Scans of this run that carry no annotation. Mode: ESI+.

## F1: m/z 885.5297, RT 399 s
544.3635	100
648.4075	97
454.2637	79
369.2154	69
681.3922	59
377.3250	58
649.4107	55
662.4212	54
545.3675	52
175.1116	51
134.0445	48
355.1956	38
381.2526	38
667.3784	38
256.1293	37
393.3157	33
440.2506	30
184.0741	29

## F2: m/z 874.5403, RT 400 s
454.2651	100
681.3942	56
627.4257	46
626.4230	46
355.1980	39
381.2493	38
184.0728	32
369.2126	30
455.2699	23
296.1967	22
256.1292	22
440.2509	20
468.2852	20
682.3906	18
612.4139	18
509.3133	17
837.4842	17
370.2174	14

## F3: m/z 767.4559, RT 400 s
767.4598	100
573.3391	83
607.3441	79
461.2474	75
519.2532	54
207.1004	53
467.3137	45
389.2256	45
263.1273	43
333.2056	41
211.0604	40
423.2394	36
679.3617	34
221.1130	33
574.3481	32
139.0378	31
435.2349	29
699.4464	28

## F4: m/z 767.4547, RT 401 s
461.2480	100
447.2338	96
607.3465	82
767.4558	73
573.3394	56
263.1237	47
333.2046	35
445.2552	34
207.1003	30
475.2656	27
608.3466	26
587.3550	24
462.2494	24
448.2400	24
349.1618	23
435.2389	21
519.2551	21
574.3348	21

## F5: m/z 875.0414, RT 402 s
454.2659	100
626.4243	96
681.3937	65
369.2133	57
627.4265	40
381.2502	37
270.1459	29
455.2673	29
296.1963	28
682.3969	26
837.4867	23
442.2671	23
509.3096	22
752.4295	19
184.0727	17
582.3288	17
370.2160	15
382.2513	12

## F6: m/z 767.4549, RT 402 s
447.2325	100
607.3442	100
461.2496	97
573.3373	78
767.4560	61
445.2620	55
448.2391	42
263.1256	38
389.2330	37
335.1437	37
333.1987	34
435.2361	31
589.3278	31
349.1617	29
377.1941	27
605.3627	27
519.2614	27
574.3405	27

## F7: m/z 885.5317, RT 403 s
648.4045	100
454.2674	87
369.2139	57
681.3914	46
649.4086	25
455.2644	24
270.1465	22
634.3924	21
837.4761	19
355.1968	18
370.2147	17
211.1451	15
752.4249	12
582.3197	12
838.4943	12
468.2866	12
650.4048	12
626.4249	11

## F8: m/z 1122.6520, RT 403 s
454.2642	100
681.3906	81
752.4255	54
682.3995	37
369.2132	33
455.2723	30
837.4761	28
582.3137	21
370.2169	19
195.1028	17
257.1259	14
211.1443	13
299.1683	13
120.0799	13
355.2282	13
838.4882	12
469.2785	11
338.1758	11

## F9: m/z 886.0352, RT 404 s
468.2797	100
369.2108	66
634.3913	64
381.2485	42
648.4105	36
469.2830	33
270.1433	33
649.4097	28
413.2886	27
296.1936	26
681.3944	22
454.2656	21
635.3931	20
695.4067	20
752.4312	19
211.1414	16
199.1125	16
851.4990	14

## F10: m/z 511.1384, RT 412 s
423.0863	100
467.1118	87
424.0895	29
468.1147	25
511.1382	16
425.0950	7
469.1195	5

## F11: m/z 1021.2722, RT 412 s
511.1379	100
512.1411	34
467.1126	24
509.1217	16
468.1140	8
513.1434	6
510.1242	5

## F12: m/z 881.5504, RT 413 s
184.0740	100
468.2808	43
369.2116	30
626.4217	23
270.1435	20
695.4138	15
627.4260	12
454.2678	10
381.2451	10
469.2821	9
296.1931	9
696.4047	8
509.3049	6
370.2219	6
442.2655	6
383.2289	6
851.4977	6
640.4407	5

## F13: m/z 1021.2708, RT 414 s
511.1382	100
512.1426	32
467.1133	26
468.1143	7
513.1436	7

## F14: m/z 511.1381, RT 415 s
423.0858	100
467.1117	93
424.0898	28
468.1153	28
511.1380	16
425.0969	7
469.1205	5

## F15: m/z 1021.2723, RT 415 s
511.1379	100
512.1412	32
467.1079	24
468.1146	8
509.1200	6
513.1433	6

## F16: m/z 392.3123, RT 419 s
262.1783	100
178.1215	48
192.1384	24
250.1793	18
164.1060	16
150.0898	15
374.3018	15
136.0732	13
290.2078	12
263.1788	12
221.1749	11
276.1914	10
206.1503	8
122.0567	8
179.1237	8
137.0778	6
392.3139	5
375.3013	5

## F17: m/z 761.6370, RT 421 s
262.1774	100
392.3124	39
263.1807	15
393.3163	9
374.3016	8
250.1772	4

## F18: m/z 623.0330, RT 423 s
540.0055	100
623.0311	98
477.9883	39
558.0175	34
475.9918	27
455.9871	18
393.9711	18
413.9768	15
541.0089	12
415.9724	11
331.9531	10
351.9591	8
289.9438	7
353.9558	7
478.9882	6
457.9814	6
395.9665	4

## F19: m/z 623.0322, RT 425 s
540.0062	100
623.0315	97
477.9888	41
558.0167	37
475.9930	24
393.9682	22
455.9875	20
415.9711	15
331.9528	13
541.0064	11
413.9755	11
289.9425	8
351.9610	8
269.9384	6
457.9846	6
478.9861	6
291.9367	5
287.9487	5

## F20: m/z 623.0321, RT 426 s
540.0045	100
623.0311	96
477.9891	41
558.0158	37
393.9697	26
475.9925	24
455.9858	23
415.9713	20
413.9750	18
331.9524	15
541.0096	13
351.9594	9
289.9429	9
395.9635	7
559.0164	6
457.9832	6
353.9554	6
478.9850	5

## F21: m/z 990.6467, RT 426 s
990.6465	100
744.5048	11
519.2532	7
745.4914	5
467.3071	5
219.1369	2
512.1400	2
739.4908	2
159.1125	2
503.3423	2
453.3110	2
337.2650	2
317.1908	2
219.0941	2
519.3244	2
515.3244	2
227.1251	2
513.1368	2

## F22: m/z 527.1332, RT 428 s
483.1069	100
484.1115	29
527.1338	27
439.0805	19
411.0854	12
485.1193	11
440.0857	11
423.0889	5
441.0948	4

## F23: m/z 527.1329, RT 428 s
483.1073	100
484.1115	27
527.1336	27
439.0825	20
411.0851	15
440.0890	12
485.1172	11
457.1288	6
423.0870	5
412.0933	4
396.0994	4
424.0901	4

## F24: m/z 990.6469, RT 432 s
990.6479	100
744.5038	7
745.4957	2
930.6312	1
531.3410	1
195.0994	1
209.1225	1
270.2198	1
623.3909	1
918.5391	1
661.3856	1
576.2711	1
447.2920	1
932.6171	1
799.4754	1
368.2528	1
454.3303	1
137.0959	1

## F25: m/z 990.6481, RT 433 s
990.6506	100
615.3468	11
469.3273	10
744.4989	10
536.6306	8
213.1667	7
147.1235	6
109.0659	6
97.0997	6
467.3168	6
745.5049	6
107.0539	5
502.1755	5
526.3696	5
95.0539	5
593.3428	5
171.1151	5
173.0984	5

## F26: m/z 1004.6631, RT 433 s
1004.6625	100
758.5151	5
759.5165	2
944.6419	1
945.6523	1

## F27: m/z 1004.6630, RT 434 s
1004.6632	100
758.5190	6
759.5156	3
944.6453	1
760.5215	1
945.6567	1
368.2509	1

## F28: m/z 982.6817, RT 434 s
368.2533	100
467.3216	92
524.3422	69
340.2590	34
468.3257	25
255.1701	25
525.3480	23
369.2586	21
270.2165	19
637.4283	16
346.2585	13
341.2611	9
459.3428	7
638.4286	7
213.1961	7
516.3656	6
270.1851	5
736.5339	5

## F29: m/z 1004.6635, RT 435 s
1004.6623	100
758.5217	7
1002.6562	5
759.5223	3
479.3456	2
945.6514	2
229.1374	1
221.1144	1
465.3081	1
168.0746	1
449.2859	1
447.2258	1
944.6249	1
289.1060	1
296.2174	1
333.2006	1
390.2810	1
760.5162	1

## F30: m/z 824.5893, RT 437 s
236.1495	100
512.3580	72
184.0751	69
772.5701	57
481.2921	42
756.5795	40
496.3611	38
513.3640	35
494.3489	26
788.5654	25
773.5767	24
442.2828	19
402.2448	17
144.1018	17
678.4630	16
566.3671	14
774.5768	13
482.2945	13

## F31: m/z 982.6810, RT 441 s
368.2535	100
467.3214	85
524.3435	67
340.2595	31
270.2167	26
369.2567	26
525.3461	24
255.1698	22
468.3287	21
346.2596	15
637.4293	13
459.3446	10
516.3653	9
736.5347	9
213.1959	9
270.1810	6
341.2623	5
638.4305	5

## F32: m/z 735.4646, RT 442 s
487.2650	100
575.3545	72
647.3760	72
423.2329	55
407.2411	48
335.2187	47
557.3474	44
435.2352	43
263.1237	42
207.0997	39
447.2342	39
501.2799	34
333.2020	31
391.2438	30
576.3564	26
648.3824	25
517.3474	24
317.2057	24

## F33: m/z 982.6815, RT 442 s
368.2533	100
467.3236	68
524.3438	66
340.2579	53
255.1687	38
369.2583	36
637.4339	23
270.2137	20
525.3485	17
516.3646	15
213.1989	14
270.1777	12
468.3257	12
346.2570	10
286.2336	10
256.1760	9
736.5380	9
459.3453	8

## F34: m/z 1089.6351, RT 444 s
1089.6339	100
932.5425	26
931.5433	26
813.4769	22
1055.6329	20
1043.5906	20
629.3593	20
627.3460	19
641.3701	19
897.5317	18
1087.6343	16
771.4285	15
331.1856	15
971.5709	15
1056.6359	14
739.4511	14
1044.5958	14
751.4437	13

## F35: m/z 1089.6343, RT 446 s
1089.6367	100
331.1849	36
641.3629	35
589.3384	33
933.5454	29
666.6412	28
737.4139	26
753.4445	25
683.3864	22
653.3733	22
713.4196	22
1055.6127	20
711.4118	20
461.2491	20
557.3016	19
431.2459	19
587.3489	19
601.3374	19

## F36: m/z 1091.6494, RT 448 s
1091.6475	100
933.5592	36
1089.6375	36
934.5663	22
1045.6062	21
971.5836	19
601.3364	18
1057.6526	17
935.5781	17
669.3836	16
613.3271	16
773.4693	16
333.2035	15
589.3356	15
657.3600	13
631.3373	13
207.0977	13
1058.6398	13

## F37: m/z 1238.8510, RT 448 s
1238.8527	100
1234.7817	16
1235.7871	13
1236.8026	9
1191.6442	3
135.0852	3
643.3474	3
351.1565	3
595.3654	2
1130.7896	2
1217.8755	2
407.1413	2
219.1322	2
1191.8165	2
622.0234	2
567.3242	2
1236.7122	2
146.0907	2

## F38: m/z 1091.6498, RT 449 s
1091.6508	100
933.5602	35
1089.6323	24
934.5579	22
1057.6282	15
589.3350	14
627.3534	13
405.2244	12
585.3352	12
715.4420	12
643.3679	12
931.5588	12
531.3295	11
773.4223	11
629.3744	11
601.3383	11
431.2425	11
669.4036	11

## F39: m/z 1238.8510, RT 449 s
1238.8550	100
1235.8038	3
191.1101	3
119.0871	3
114.0926	3
484.3202	3
1235.7531	3
120.9672	2
439.1992	2
596.3774	2
420.2793	2
523.3200	2
691.3399	2
319.2653	2
535.3235	2
1217.8623	2
178.1116	2
332.1541	2

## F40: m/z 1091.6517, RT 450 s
1091.6484	100
933.5499	56
1089.6294	50
1045.6113	29
931.5333	26
627.3687	26
934.5563	23
589.3276	21
443.2445	21
787.4696	19
773.4475	19
753.4404	19
319.1534	18
1057.6517	18
881.5352	17
601.3318	17
755.4242	16
345.1644	16

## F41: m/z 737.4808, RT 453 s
737.4780	100
223.1324	68
263.1236	65
573.3411	63
423.2346	60
207.0992	57
311.1474	51
335.1503	44
607.3397	41
447.2390	40
517.3536	39
435.2365	39
577.3721	35
461.2491	35
322.1377	34
195.0957	33
333.2003	33
323.1475	30

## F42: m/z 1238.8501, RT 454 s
1238.8523	100
737.4662	3
498.2574	3
316.2180	3
277.2216	3
259.1703	3
559.3691	3
147.0671	3
204.0764	3
818.5650	3
125.1300	3
769.5056	2
384.1782	2
968.5471	2
256.2080	2
1218.8727	2
201.1151	2
223.1317	2

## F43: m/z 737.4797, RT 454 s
737.4800	100
423.2336	99
577.3725	80
263.1241	78
223.1314	71
207.0985	51
407.2386	48
405.2595	46
211.0579	46
335.1419	44
405.2249	40
447.2355	38
578.3759	38
573.3417	37
607.3444	37
322.1380	36
435.2411	36
349.1656	34

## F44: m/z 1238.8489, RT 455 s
1238.8531	100
737.4866	4
121.1046	4
180.1089	3
599.4975	3
204.0828	3
241.1903	3
275.2008	3
719.4568	3
163.1138	3
593.2687	3
227.1376	2
577.3624	2
1050.6482	2
393.1719	2
169.1266	2
477.2882	2
338.1470	2

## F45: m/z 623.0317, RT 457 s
540.0060	100
623.0326	93
477.9891	42
558.0177	31
475.9923	23
455.9872	22
393.9720	21
413.9745	15
415.9708	14
331.9524	12
541.0097	12
351.9592	11
289.9425	8
457.9829	7
333.9492	6
269.9368	5
353.9538	5
373.9622	5

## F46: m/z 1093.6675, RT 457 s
1093.6708	100
1091.6473	26
333.2020	22
1090.6348	22
933.5613	18
603.3454	14
589.3473	12
1059.6559	12
587.3480	11
559.3317	11
429.2260	11
573.3329	11
753.4521	11
465.2448	11
1005.5858	10
181.0500	10
1006.5819	10
207.1011	10

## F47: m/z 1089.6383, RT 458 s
1089.6370	100
666.6506	67
589.3338	47
251.1286	42
149.0936	38
405.2316	38
475.2636	36
653.3630	36
671.4008	35
603.3463	34
531.3204	34
577.3384	33
729.4642	33
933.5386	33
429.2296	33
1005.5964	32
477.2472	32
797.4431	32

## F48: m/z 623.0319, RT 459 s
623.0322	100
540.0051	88
477.9903	36
558.0167	30
393.9708	21
475.9942	18
455.9860	17
415.9718	13
413.9773	12
541.0103	11
331.9527	9
351.9583	7
289.9417	7
353.9536	5
457.9817	5
478.9891	4
329.9581	4
395.9665	4

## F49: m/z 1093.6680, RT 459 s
1093.6650	100
934.5597	17
933.5507	15
1091.6548	13
931.5815	9
1005.5714	9
587.3535	9
715.4473	8
589.3367	8
603.3495	7
1059.6667	7
739.4495	7
947.5764	7
503.2626	6
585.3361	6
333.2065	6
207.0995	6
773.4421	6

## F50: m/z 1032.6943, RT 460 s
1032.6959	100
517.2834	10
383.2406	10
758.5182	10
291.1983	9
289.1793	8
643.3791	8
133.1025	8
191.1064	8
275.1987	8
295.1119	8
273.0983	7
716.3973	7
281.1348	7
593.6806	7
125.0580	7
151.1114	7
449.2422	7

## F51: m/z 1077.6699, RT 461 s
1077.6705	100
1075.6581	36
917.5634	19
918.5680	12
1074.6443	10
1073.6426	9
987.5628	9
989.5806	9
1043.6589	8
757.4501	8
589.3376	7
627.3483	7
351.2157	7
915.5663	7
931.5728	6
603.3475	6
753.4436	6
587.3517	6

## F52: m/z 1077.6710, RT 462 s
1077.6741	100
1075.6570	41
917.5672	19
1074.6479	12
918.5656	12
987.5759	12
989.5815	11
1073.6454	10
883.5548	8
931.5809	8
787.4636	7
589.3400	7
753.4561	7
771.4771	7
899.5662	7
601.3414	7
933.5562	7
990.5974	7

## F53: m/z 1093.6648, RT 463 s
1091.6490	100
1093.6656	83
933.5546	27
1090.7388	25
1003.5697	24
1089.6317	23
603.3484	19
1004.5698	18
613.3538	18
1090.6437	17
741.4537	16
641.3660	16
431.2423	15
729.4633	15
627.3824	14
589.3412	14
615.3544	14
405.2266	14

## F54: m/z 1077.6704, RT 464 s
1077.6738	100
1075.6570	84
645.3666	30
1073.6541	28
487.2681	24
917.5602	23
351.2125	22
757.4637	20
1074.6277	20
389.2260	19
1041.6426	19
627.3443	18
915.5375	17
545.3321	17
491.2551	16
713.4116	16
902.5790	16
461.2538	16

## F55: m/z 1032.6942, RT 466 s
1032.6960	100
259.1679	21
758.5148	6
260.1744	5
1002.5771	5
561.2720	4
1003.5694	4
969.5689	3
759.5116	3
411.3236	3
341.1126	2
592.6716	2
758.4673	2
528.2582	2
970.5853	2
637.2888	2
760.5253	2
490.2248	2

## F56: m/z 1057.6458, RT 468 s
1057.6442	100
741.4493	66
629.3686	63
899.5535	52
653.3668	35
811.4636	35
795.5004	34
723.4401	29
589.3340	29
643.3734	29
611.3546	25
900.5502	25
865.5410	24
557.3408	23
1011.6035	23
742.4522	23
853.5173	22
630.3702	21

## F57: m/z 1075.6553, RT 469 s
1075.6569	100
1073.6421	55
585.3362	23
629.3613	20
783.4688	20
531.3328	20
641.3661	19
631.3354	19
917.5729	19
797.4913	18
671.3788	18
305.1382	18
447.2364	18
589.3346	17
431.2384	16
389.2377	16
881.5447	16
223.0961	16

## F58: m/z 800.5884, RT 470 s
474.3784	100
236.1494	53
748.5706	45
732.5753	41
749.5766	33
475.3821	32
628.4789	30
640.4757	27
456.3659	21
733.5812	18
654.4902	14
641.4802	14
766.5862	14
510.3424	12
750.5848	12
629.4821	12
666.4944	11
390.2497	10

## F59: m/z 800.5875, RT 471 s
474.3781	100
236.1493	55
640.4769	52
748.5714	43
732.5757	39
475.3809	31
654.4920	27
749.5767	24
641.4797	24
456.3654	22
638.4983	18
733.5798	16
800.5889	15
666.4934	15
628.4803	15
655.4944	13
766.5840	12
656.4730	12

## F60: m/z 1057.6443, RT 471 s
1057.6512	100
629.3682	45
899.5568	44
739.4384	31
643.3790	31
573.3412	30
429.2248	28
589.3293	26
641.3647	25
813.4816	25
669.3976	25
971.5847	24
683.4057	23
1011.6027	23
755.4701	22
853.5116	21
335.2230	20
865.5308	20

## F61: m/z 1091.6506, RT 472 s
1091.6536	100
589.3334	36
573.3356	25
761.4432	24
1089.6439	24
622.0363	22
181.0458	22
265.1402	20
933.5652	19
505.2729	19
587.3345	19
405.2263	19
725.4372	18
615.3455	18
655.3868	18
631.3848	18
743.4448	17
477.2483	17

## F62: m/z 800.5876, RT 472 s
474.3769	100
236.1490	59
640.4799	41
732.5770	31
748.5710	30
475.3806	29
749.5759	21
654.4918	20
641.4792	18
456.3668	17
733.5826	15
628.4808	12
510.3402	12
766.5831	11
666.4884	11
528.3905	11
144.1038	11
638.4975	11

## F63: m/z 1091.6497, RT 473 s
1091.6490	100
589.3356	37
761.4318	24
615.3618	20
933.5468	20
919.5405	20
934.5656	19
601.3414	18
1003.5621	18
727.4433	18
655.3752	18
889.5627	18
801.4741	18
629.3698	17
577.3367	17
417.2220	17
503.2610	17
769.4731	16

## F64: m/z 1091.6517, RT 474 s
1091.6525	100
601.3289	32
589.3309	31
761.4440	26
447.2338	25
627.3521	24
615.3521	23
577.3306	22
919.5427	22
933.5572	20
1003.5550	20
629.3611	20
889.5807	19
587.3510	19
743.4699	19
573.3353	19
741.4177	19
713.4357	18

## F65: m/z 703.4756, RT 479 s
615.3875	100
527.2994	93
597.3745	50
335.2182	49
463.2666	46
391.2457	44
303.1566	40
247.1302	38
486.2952	32
209.1142	31
351.1772	29
528.3015	28
616.3943	28
223.1311	27
503.2984	27
598.3808	24
317.2085	24
475.2654	23

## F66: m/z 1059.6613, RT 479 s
1059.6594	100
901.5652	43
971.5722	34
741.4547	32
813.4788	30
629.3651	27
589.3327	25
743.4722	23
902.5764	22
972.5704	22
1013.6186	20
667.3836	19
814.4883	18
653.3634	18
405.2215	18
641.3663	17
739.4581	17
643.3835	16

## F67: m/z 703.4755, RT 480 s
615.3892	100
463.2631	96
335.2202	88
223.1300	80
487.2697	72
527.2977	70
211.0580	66
391.2433	64
597.3748	53
317.2054	51
311.1473	51
502.3597	50
247.1273	43
139.0368	43
209.1142	42
616.3900	38
475.2607	37
433.2550	34

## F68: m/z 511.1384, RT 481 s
423.0851	100
467.1110	96
508.5800	41
424.0890	35
468.1160	29
511.1366	19
509.5857	18
425.0941	7

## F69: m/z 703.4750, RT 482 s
487.2672	100
575.3551	48
463.2650	32
488.2686	30
263.1257	28
335.2201	27
557.3450	26
335.1446	24
615.3875	22
446.2607	19
207.0981	19
223.1297	15
391.2406	14
576.3587	14
435.2392	13
423.2379	13
317.2054	13
464.2690	13

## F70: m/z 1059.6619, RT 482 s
1059.6614	100
1025.6600	37
971.5819	26
589.3430	24
741.4584	23
901.5706	21
902.5709	20
755.4553	19
1026.6476	18
627.3542	17
867.5616	17
331.1914	16
1013.6253	16
723.4433	15
335.2184	15
713.4393	15
629.3605	15
853.5067	15

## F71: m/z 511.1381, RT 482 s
423.0864	100
467.1118	87
508.5808	73
509.5799	32
424.0891	28
468.1152	26
511.1357	15
425.0939	7

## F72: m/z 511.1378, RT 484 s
508.5808	100
423.0865	83
467.1127	81
509.5851	41
424.0873	25
468.1148	21
511.1374	21
469.1248	5

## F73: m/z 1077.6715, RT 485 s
1077.6760	100
905.5612	57
1075.6617	44
617.3636	39
615.3477	38
417.2273	28
727.4414	26
589.3282	23
906.5690	22
633.3546	22
601.3631	22
603.3455	22
761.4377	21
405.2305	20
443.2439	19
756.4509	19
590.3314	19
715.4574	19

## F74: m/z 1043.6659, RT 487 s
1043.6681	100
1041.6462	46
589.3383	29
957.5889	27
883.5773	26
389.2345	24
573.3399	23
615.4491	22
953.5604	21
377.3185	21
349.2108	20
697.4218	19
955.5792	19
755.4706	19
731.4484	18
795.4736	18
809.4813	18
865.5361	18

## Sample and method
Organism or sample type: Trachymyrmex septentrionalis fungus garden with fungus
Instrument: maXis
Method: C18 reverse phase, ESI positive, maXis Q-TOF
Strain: JKS1884
Extract: dichloromethane-methanol 2:1
Material: fungus garden
Data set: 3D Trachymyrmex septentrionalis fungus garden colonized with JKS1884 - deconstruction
